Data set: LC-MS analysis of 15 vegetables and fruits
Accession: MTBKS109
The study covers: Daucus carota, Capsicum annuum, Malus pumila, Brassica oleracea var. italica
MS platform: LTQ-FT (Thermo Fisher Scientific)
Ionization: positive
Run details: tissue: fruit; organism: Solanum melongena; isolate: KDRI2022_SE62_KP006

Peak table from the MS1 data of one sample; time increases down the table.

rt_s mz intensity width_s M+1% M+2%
3993 277.216 1.6e4 19 - -
3993 226.127 1.4e4 21 - -
3993 257.190 1.2e4 30 - -
3997 295.227 1.1e5 21 17 -
3997 683.469 1.1e5 19 40 -
3997 699.435 1.0e5 21 - -
3997 369.204 6.5e4 21 21 -
3997 714.402 5.7e4 17 - -
3997 536.335 3.9e4 17 - -
3997 677.020 3.8e4 134 - -
3997 741.492 3.5e4 21 - -
3997 614.738 2.9e4 111 - -
3997 675.748 2.9e4 105 - -
3997 426.193 2.8e4 24 - -
3997 643.477 2.7e4 15 - -
3997 625.466 2.6e4 15 - -
3997 843.092 2.3e4 93 - -
3997 705.453 2.2e4 15 - -
3997 685.438 2.1e4 17 - -
3997 748.640 1.9e4 76 - -
3997 513.303 1.7e4 32 - -
3997 962.245 1.6e4 26 - -
3997 354.264 1.2e4 21 - -
4001 325.200 4.9e4 28 23 -
4001 681.452 2.8e4 24 - -
4001 999.382 2.5e4 45 45 -
4001 346.258 2.3e4 28 - -
4001 1000.401 1.6e4 37 - -
4001 307.190 1.4e4 32 - -
4001 959.680 1.3e4 94 - -
4001 394.243 1.2e4 128 - -
4005 329.232 9.1e4 24 20 -
4005 412.305 4.1e4 17 21 -
4018 792.581 1.8e4 15 - -
4018 646.525 1.4e4 17 - -
4022 980.588 2.6e4 19 - -
4022 677.369 1.8e4 14 - -
4022 964.823 1.8e4 121 - -
4022 997.357 1.6e4 27 - -
4025 821.413 5.4e4 18 48 -
4025 839.426 3.6e4 14 - -
4025 856.453 3.5e4 14 52 -
4025 353.267 1.4e4 17 - -
4027 298.273 3.9e4 14 - -
4039 680.327 7.6e4 61 47 16
4039 701.256 1.5e4 60 - -
4042 360.274 5.7e4 24 - -
4042 471.237 4.1e4 59 30 -
4044 489.248 3.9e4 53 33 -
4044 344.243 3.2e4 32 - -
4044 534.320 2.4e4 22 - -
4044 492.315 2.3e4 108 - -
4044 553.335 1.4e4 18 - -
4044 494.286 1.2e4 16 - -
4047 497.272 2.3e4 35 - -
4047 453.227 1.5e4 68 - -
4049 357.245 2.0e4 254 - -
4049 999.370 1.2e4 28 - -
4049 328.167 1.1e4 18 - -
4051 513.248 1.2e4 42 - -
4051 999.395 1.2e4 37 - -
4053 635.306 3.5e4 76 42 -
4053 273.184 2.3e4 19 - -
4053 629.295 1.8e4 126 28 -
4056 440.264 1.7e4 18 - -
4060 393.240 3.0e4 662 - -
4060 235.169 2.6e4 26 - -
4060 372.300 1.5e4 14 - -
4064 275.200 5.2e4 28 22 -
4067 648.308 1.8e4 33 - -
4067 294.214 1.5e4 26 - -
4067 361.277 1.5e4 98 - -
4071 645.289 1.1e5 35 34 -
4071 662.317 1.7e4 28 - -
4075 550.315 1.5e4 19 - -
4077 360.238 2.8e4 24 - -
4077 325.199 2.2e4 42 - -
4079 258.279 3.2e4 13 - -
4079 534.319 2.7e4 24 - -
4079 709.416 2.3e4 13 28 -
4082 411.250 6.1e4 1021 - -
4085 1001.400 1.5e4 34 - -
4094 367.207 1.2e4 25 - -
4094 463.195 1.1e4 93 - -
4098 346.231 1.9e4 19 - -
4102 318.300 3.2e4 19 - -
4105 839.427 2.9e4 27 47 -
4105 856.450 2.9e4 31 44 -
4105 677.373 1.5e4 30 - -
4105 353.268 1.2e4 24 - -
4107 439.266 1.7e4 26 37 -
4110 343.211 1.9e4 37 - -
4110 683.284 1.9e4 48 43 -
4114 511.217 8.7e4 258 - -
4114 396.293 1.4e4 21 - -
4118 426.321 5.4e4 21 24 -
4121 583.254 5.4e4 22 34 -
4121 748.638 1.6e4 50 - -
4121 717.220 1.2e4 31 - -
4125 472.239 1.6e4 50 - -
